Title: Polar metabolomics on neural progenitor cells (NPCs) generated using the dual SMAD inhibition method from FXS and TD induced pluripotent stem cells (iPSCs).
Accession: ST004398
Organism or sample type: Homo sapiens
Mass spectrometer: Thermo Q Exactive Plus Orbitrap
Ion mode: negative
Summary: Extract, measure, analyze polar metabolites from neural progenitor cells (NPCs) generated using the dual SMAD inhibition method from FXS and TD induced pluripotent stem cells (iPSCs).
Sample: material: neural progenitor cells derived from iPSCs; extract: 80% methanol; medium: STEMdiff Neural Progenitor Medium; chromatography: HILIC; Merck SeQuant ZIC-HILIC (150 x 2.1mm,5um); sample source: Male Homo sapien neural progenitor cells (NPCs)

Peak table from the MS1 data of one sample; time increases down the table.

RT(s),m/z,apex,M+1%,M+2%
422,190.035,1.4e5,-,-
424,96.976,3.3e5,-,-
425,206.103,3.2e5,-,-
425,268.104,1.8e5,-,-
427,283.030,5.5e5,-,-
427,113.023,4.7e5,-,-
428,367.105,1.0e6,14,3
428,361.007,4.5e5,15,6
428,112.984,2.2e5,-,-
428,282.034,1.7e5,-,-
428,243.062,1.4e5,-,-
428,366.109,2.6e5,-,-
429,322.083,3.7e5,-,-
429,327.057,3.2e5,-,-
429,316.981,2.2e5,10,-
429,315.094,2.2e5,-,-
429,196.073,2.0e5,-,-
429,153.016,1.7e5,-,-
429,308.995,1.6e5,-,-
429,238.007,1.3e5,-,-
429,360.011,1.2e5,-,-
430,334.992,3.2e5,-,-
431,117.019,6.7e5,-,-
431,71.012,4.6e5,-,-
431,239.003,4.6e5,-,-
431,290.088,3.6e5,-,-
431,123.038,2.2e5,-,-
431,100.998,2.1e5,-,-
431,316.097,1.7e5,-,-
431,163.025,1.4e5,-,-
431,83.012,1.4e5,-,-
432,73.028,2.1e5,-,-
432,94.037,1.9e5,-,-
432,383.114,1.7e5,16,-
435,94.003,1.0e6,-,-
435,76.003,5.2e5,-,-
435,79.029,3.0e5,-,-
435,74.992,2.4e5,-,-
435,168.077,2.0e5,-,-
435,84.044,1.7e5,-,-
